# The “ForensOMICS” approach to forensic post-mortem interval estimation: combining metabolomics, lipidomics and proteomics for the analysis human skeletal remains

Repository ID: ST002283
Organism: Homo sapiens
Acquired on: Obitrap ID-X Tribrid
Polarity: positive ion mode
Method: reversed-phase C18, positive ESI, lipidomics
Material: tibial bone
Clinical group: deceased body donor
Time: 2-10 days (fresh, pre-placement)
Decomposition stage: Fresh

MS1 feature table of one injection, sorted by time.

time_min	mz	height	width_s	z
2.54	452.396	1.3e6	6	1
2.54	949.723	1.2e6	2	-
2.54	905.696	1.1e6	5	-
2.54	709.446	9.9e5	5	2
2.54	571.461	9.8e5	15	1
2.54	735.024	7.6e5	14	-
2.54	877.665	6.8e5	5	-
2.55	594.948	6.7e5	6	-
2.56	456.231	3.2e6	5	1
2.56	482.406	3.1e6	20	1
2.56	510.356	2.4e6	6	1
2.56	411.173	1.5e6	5	1
2.56	408.370	1.3e6	6	-
2.56	448.364	1.2e6	3	-
2.56	363.312	1.1e6	7	-
2.56	380.338	8.3e5	6	-
2.56	616.961	8.2e5	7	-
2.56	757.037	7.9e5	11	-
2.56	567.028	7.6e5	4	-
2.56	712.572	7.5e5	11	1
2.56	493.651	6.7e5	5	-
2.56	420.333	8.2e5	5	-
2.56	680.474	7.8e5	8	-
2.58	685.466	6.9e5	13	-
2.58	506.361	6.7e5	7	-
2.58	682.527	6.6e5	11	-
2.61	371.103	2.6e6	5	1
2.61	554.177	2.1e6	5	1
2.61	572.433	1.5e6	5	-
2.61	710.557	1.3e6	14	-
2.61	687.481	1.2e6	13	1
2.61	680.808	1.1e6	7	-
2.61	466.411	8.9e5	7	1
2.61	537.677	8.9e5	8	-
2.61	378.359	8.6e5	3	-
2.61	523.002	6.9e5	22	-
2.62	636.447	1.3e6	8	-
2.62	527.436	1.1e6	14	-
2.62	422.386	8.5e5	5	-
2.62	364.343	8.1e5	5	-
2.62	708.542	7.3e5	13	-
2.62	744.584	7.2e5	14	-
2.63	1185.850	1.3e6	5	1
2.63	946.154	1.1e6	8	-
2.63	967.665	7.2e5	8	2
2.63	665.798	7.0e5	7	3
2.63	990.181	6.6e5	3	-
2.64	651.122	1.1e6	6	-
2.66	546.401	2.6e6	6	1
2.66	518.370	1.0e6	6	-
2.66	924.642	6.6e5	10	-
2.67	1140.819	1.6e6	7	1
2.67	1184.846	1.6e6	8	-
2.67	637.116	7.6e5	11	-
2.68	580.430	1.8e6	8	-
2.68	945.653	9.0e5	9	-
2.68	622.106	1.6e6	9	3
2.70	360.312	3.9e6	6	1
2.70	901.626	1.8e6	9	2
2.70	1096.793	1.7e6	6	1
2.70	923.639	1.2e6	10	2
2.71	607.096	1.8e6	9	3
2.71	628.501	6.7e5	10	1
2.72	592.421	2.6e6	8	3
2.72	577.745	2.4e6	10	-
2.72	879.613	2.2e6	9	2
2.72	621.771	2.1e6	6	1
2.72	636.781	1.3e6	9	-
2.72	394.354	1.1e6	14	-
2.72	651.456	1.0e6	3	-
2.73	902.629	8.3e5	10	-
2.73	508.327	7.0e5	3	-
2.78	578.080	2.2e6	8	3
2.78	563.404	2.2e6	11	3
2.80	857.600	2.7e6	9	2
2.80	546.354	2.5e6	6	1
2.80	964.715	2.3e6	7	-
2.80	1008.741	2.2e6	6	1
2.80	1052.767	1.9e6	7	1
2.81	513.388	3.7e6	7	2
2.81	563.070	2.5e6	7	1
2.81	491.375	2.4e6	9	2
2.81	548.394	2.4e6	10	1
2.81	549.063	1.3e6	10	-
2.81	358.369	1.0e6	6	1
2.82	534.388	9.6e5	10	-
2.83	548.729	1.9e6	10	-
2.84	533.719	2.2e6	9	1
2.88	920.689	3.8e6	4	1
2.88	534.054	2.4e6	9	-
2.88	877.666	1.7e6	8	-
2.88	469.362	1.6e6	7	2
2.88	965.718	1.4e6	9	-
2.88	496.422	1.3e6	8	-
2.88	430.390	1.0e6	6	-
2.88	510.438	9.2e5	2	-
2.88	703.541	8.6e5	5	-
2.88	866.599	8.2e5	5	-
2.88	844.587	6.9e5	9	-
2.88	775.487	6.7e5	10	-
2.90	482.326	1.0e6	5	1
2.90	686.557	6.9e5	10	-
2.90	528.428	6.6e5	7	1
2.92	876.663	3.1e6	8	-
2.92	519.044	1.6e6	8	3
2.96	583.077	9.8e5	3	-
2.96	431.386	1.7e6	4	1
2.97	656.227	2.2e6	6	-
2.97	1124.825	2.2e6	2	1
2.97	1080.799	2.2e6	2	1
2.97	904.694	2.1e6	2	1
2.97	1168.851	2.1e6	2	1
2.97	860.668	1.8e6	8	1
2.97	746.564	1.7e6	8	-
2.97	1052.766	1.6e6	2	1
2.97	993.748	1.6e6	2	-
2.97	816.641	1.5e6	3	1
2.97	1184.846	1.4e6	2	1
2.97	772.616	1.4e6	3	-
2.97	684.541	1.3e6	11	1
2.97	1140.820	1.2e6	2	-
2.97	901.627	1.2e6	8	-
2.97	778.549	1.2e6	8	-
2.97	949.723	1.2e6	8	-
2.97	923.640	1.2e6	3	-
2.97	866.099	9.9e5	2	-
2.97	710.558	9.2e5	18	1
2.97	728.590	8.7e5	2	-
2.97	717.525	8.1e5	3	2
2.97	761.550	7.4e5	3	-
2.97	672.493	6.7e5	2	-
2.97	670.489	6.5e5	10	-
2.99	629.196	1.5e6	6	-
2.99	371.103	7.0e5	6	1
3.00	630.194	1.0e6	5	1
3.02	628.196	2.6e6	6	-
3.03	788.610	2.0e6	7	1
3.03	657.228	1.2e6	6	-
3.03	498.278	1.2e6	9	-
3.03	658.226	1.0e6	6	-
3.03	453.220	6.9e5	7	1
3.05	671.489	6.9e5	18	-
3.09	510.393	3.5e6	5	1
3.09	744.584	1.8e6	6	1
3.09	431.385	1.7e6	5	1
3.09	709.447	1.1e6	2	-
3.09	610.468	1.1e6	3	1
3.09	483.378	9.9e5	26	-
3.09	536.405	8.2e5	5	-
3.09	651.485	8.0e5	2	2
3.09	714.516	7.9e5	11	1
3.15	700.558	9.6e5	7	-
3.15	495.367	6.7e5	8	-
3.15	518.406	1.3e6	8	1
3.15	518.442	6.9e5	5	-
3.16	546.437	1.3e6	6	1
3.16	523.362	8.0e5	5	-
3.17	594.947	1.2e6	7	-
3.18	544.458	1.2e6	6	1
3.18	545.425	8.8e5	10	-
3.18	728.531	7.4e5	13	-
3.18	521.382	7.2e5	10	1
3.19	1168.850	2.2e6	6	1
3.19	572.454	1.4e6	9	-
3.19	549.377	8.4e5	10	1
3.19	754.547	6.6e5	8	-
3.20	452.520	1.0e6	6	-
3.20	516.427	8.8e5	12	1
3.20	617.515	6.5e5	17	-
3.22	544.422	2.9e6	9	-
3.22	656.532	1.2e6	5	1
3.22	509.384	1.1e6	6	-
3.22	573.456	6.3e5	9	-
3.27	1080.799	3.1e6	6	1
3.27	1124.824	3.0e6	7	1
3.27	612.506	8.5e5	6	-
3.29	508.326	7.1e5	6	3
3.30	880.115	2.0e6	3	-
3.30	691.513	1.9e6	15	1
3.30	665.498	1.8e6	11	1
3.30	844.086	1.5e6	4	-
3.30	542.443	1.3e6	9	1
3.30	422.386	1.2e6	3	-
3.30	636.782	1.0e6	3	-
3.30	996.770	8.6e5	7	1
3.30	663.482	8.3e5	10	-
3.30	685.544	8.1e5	3	-
3.30	654.495	8.0e5	11	-
3.30	680.511	7.8e5	11	-
3.30	724.537	7.7e5	6	-
3.30	524.432	7.6e5	6	-
3.30	815.079	7.6e5	5	-
3.30	520.334	7.5e5	11	-
3.30	866.672	7.3e5	10	1
3.30	496.386	7.0e5	11	-
3.30	693.455	6.9e5	4	-
3.30	819.512	6.7e5	13	2
3.30	849.606	6.6e5	3	1
3.30	837.091	6.5e5	5	-
3.30	665.923	6.5e5	4	-
3.30	826.603	6.4e5	13	1
3.30	601.472	6.3e5	6	-
3.31	528.407	1.6e6	7	2
3.31	882.666	7.6e5	19	-
3.31	880.615	6.9e5	11	-
3.32	716.528	8.1e5	8	1
3.33	688.500	1.4e6	6	-
3.36	505.893	3.9e6	7	-
3.36	714.552	1.3e6	7	1
3.36	660.987	1.1e6	7	-
3.36	682.527	1.1e6	6	1
3.36	665.420	1.1e6	2	-
3.36	469.362	9.2e5	5	-
3.36	568.480	9.1e5	6	1
3.36	698.593	8.8e5	11	-
3.36	866.598	7.9e5	3	-
3.36	637.116	7.2e5	7	-
3.36	742.548	7.0e5	10	1
3.36	569.070	6.8e5	5	-
3.36	537.678	6.7e5	7	-
3.36	643.909	6.4e5	9	-
3.38	463.380	7.4e5	5	-
3.39	660.542	2.7e6	10	1
3.39	688.572	2.1e6	9	1
3.39	714.516	1.8e6	5	1
3.39	702.540	1.8e6	4	-
3.39	865.598	9.1e5	5	-
3.39	651.122	7.1e5	8	-
3.39	945.655	6.3e5	5	2
3.40	530.443	3.0e6	7	1
3.40	843.587	1.5e6	5	1
3.40	822.074	1.5e6	5	-
3.40	1052.767	1.3e6	4	-
3.40	696.578	1.3e6	17	1
3.40	778.549	1.2e6	19	-
3.40	502.412	1.2e6	8	1
3.40	964.714	1.1e6	5	-
3.40	1140.820	1.1e6	4	1
3.40	686.521	1.1e6	15	-
3.40	997.698	1.0e6	7	1
3.40	858.604	1.0e6	5	-
3.40	507.367	9.6e5	8	1
3.40	580.430	9.2e5	7	-
3.40	519.044	8.8e5	7	-
3.40	1184.846	8.7e5	3	1
3.40	1020.772	8.0e5	5	-
3.40	467.375	7.9e5	7	-
3.40	633.510	7.6e5	11	-
3.40	923.640	7.6e5	10	1
3.40	731.461	7.5e5	5	-
3.40	800.562	7.4e5	19	-
3.40	408.370	7.2e5	10	-
3.40	1097.798	6.9e5	13	-
3.40	552.428	6.7e5	3	-
3.40	713.576	6.7e5	8	-
3.41	534.387	1.1e6	10	-
3.41	715.592	1.0e6	14	-
3.41	598.087	8.2e5	10	-
3.44	483.378	3.3e6	7	2
3.44	714.589	2.2e6	14	-
3.44	524.453	7.1e5	9	-
3.44	554.394	6.2e5	9	-
3.44	529.430	6.9e5	9	-
3.45	950.728	1.0e6	11	-
3.48	528.427	1.6e6	11	-
3.49	533.383	1.4e6	9	-
3.49	493.390	7.8e5	11	1
3.49	842.635	6.8e5	15	1
3.50	684.541	1.4e6	19	-
3.50	712.573	1.2e6	17	-
3.51	556.458	3.3e6	11	1
3.51	730.246	2.4e6	5	1
3.51	602.444	1.1e6	24	-
3.51	901.627	1.1e6	13	-
3.51	461.365	1.0e6	6	2
3.51	496.422	9.8e5	6	-
3.51	445.121	9.8e5	5	-
3.51	636.448	8.8e5	6	-
3.51	735.024	8.7e5	3	-
3.51	466.412	8.2e5	5	-
3.51	887.612	8.1e5	6	-
3.51	607.765	7.9e5	7	-
3.51	684.506	6.5e5	7	1
3.55	830.636	2.6e6	8	1
3.55	378.359	8.6e5	6	-
3.55	672.541	7.3e5	9	-
3.55	480.427	6.5e5	3	-
3.61	884.682	7.4e5	13	1
3.62	856.651	3.8e6	6	1
3.62	672.505	2.4e6	5	-
3.62	700.536	2.3e6	6	1
3.62	646.471	1.6e6	16	-
3.62	583.076	1.0e6	3	-
3.62	698.557	7.3e5	10	1
3.62	772.550	6.6e5	5	-
3.62	978.760	6.5e5	6	-
3.63	924.141	8.1e5	5	-
3.63	677.461	6.6e5	6	-
3.66	698.521	1.8e6	13	-
3.66	1080.799	1.8e6	2	-
3.66	640.515	1.2e6	16	1
3.66	1125.828	9.5e5	6	-
3.66	727.556	7.6e5	12	-
3.66	819.512	6.7e5	2	-
3.70	699.524	7.9e5	15	-
3.71	726.554	1.6e6	11	-
3.71	934.641	1.0e6	7	1
3.71	962.673	7.2e5	5	1
3.72	772.616	3.5e6	5	1
3.72	668.547	2.7e6	12	1
3.72	694.563	1.5e6	9	1
3.72	436.343	1.5e6	4	1
3.72	709.447	9.8e5	4	-
3.72	924.141	8.9e5	4	-
3.72	687.434	8.8e5	5	-
3.72	375.348	7.6e5	6	-
3.72	976.744	6.4e5	10	1
3.73	391.286	8.5e5	4	-
3.78	666.531	1.5e6	20	-
3.78	826.603	7.7e5	10	-
3.78	703.476	7.6e5	6	1
3.78	643.455	7.5e5	12	1
3.78	774.564	7.3e5	9	1
3.80	993.728	7.3e5	5	-
3.80	631.494	6.4e5	10	-
3.81	972.770	1.3e6	6	1
3.81	371.317	8.9e5	6	-
3.81	986.747	8.8e5	9	-
3.81	909.647	6.7e5	2	-
3.83	977.728	3.2e6	9	1
3.83	671.487	2.0e6	10	-
3.83	728.590	1.6e6	9	1
3.83	830.634	1.1e6	9	1
3.83	968.738	8.2e5	14	-
3.83	667.534	6.9e5	15	-
3.83	1028.759	6.7e5	10	-
3.84	1012.765	9.4e5	10	-
3.86	551.393	1.2e6	7	1
3.87	1001.727	2.1e6	4	1
3.87	975.713	1.9e6	4	1
3.87	998.785	1.8e6	9	1
3.87	820.599	1.7e6	9	-
3.87	1017.722	1.7e6	6	1
3.87	817.580	1.5e6	10	-
3.87	861.606	1.4e6	10	1
3.87	672.491	1.3e6	10	-
3.87	859.591	1.3e6	10	-
3.87	1019.737	1.3e6	9	-
3.87	1005.750	1.3e6	6	-
3.87	839.644	1.2e6	12	-
3.87	997.696	1.2e6	4	-
3.87	855.638	1.2e6	10	-
3.87	833.575	1.2e6	10	-
3.87	999.712	1.1e6	4	1
3.87	970.754	1.1e6	9	-
3.87	985.734	1.1e6	9	-
3.87	776.576	1.1e6	7	1
3.87	852.620	1.0e6	11	1
3.87	1041.726	1.0e6	3	-
3.87	815.644	1.0e6	10	-
3.87	822.574	9.8e5	11	-
3.87	1015.705	9.4e5	4	1
3.87	443.336	9.3e5	6	-
3.87	880.652	8.6e5	19	-
3.87	1007.704	8.3e5	9	-
3.87	967.727	7.9e5	12	-
3.87	971.680	7.9e5	11	-
3.87	665.497	7.9e5	10	-
3.87	675.517	7.8e5	10	-
3.87	983.718	7.7e5	19	-
3.87	663.482	7.4e5	13	-
3.87	864.621	7.4e5	4	-
3.87	1173.806	7.1e5	7	-
3.87	789.549	7.0e5	9	-
3.87	1011.752	7.0e5	10	-
3.87	989.689	7.0e5	10	-
3.87	914.691	6.7e5	5	-
3.87	969.743	6.5e5	15	-
3.87	940.708	6.5e5	9	-
3.87	1185.850	6.4e5	7	-
3.87	969.667	6.3e5	9	-
3.88	815.566	1.3e6	8	1
3.89	810.609	1.7e6	10	1
3.89	828.619	1.3e6	11	1
3.89	691.512	1.2e6	10	1
3.89	473.346	8.5e5	9	-
3.90	840.656	2.9e6	8	1
3.90	1004.747	2.8e6	6	-
3.90	367.337	2.8e6	6	1
3.90	838.640	2.3e6	11	-
3.90	814.640	2.1e6	8	-
3.90	819.596	2.0e6	7	-
3.90	854.635	1.9e6	12	-
3.90	994.754	1.9e6	4	-
3.90	845.612	1.8e6	7	1
3.90	996.770	1.8e6	10	1
3.90	642.531	1.7e6	8	1
3.90	812.625	1.7e6	14	1
3.90	647.487	1.6e6	4	1
3.90	836.590	1.5e6	16	-
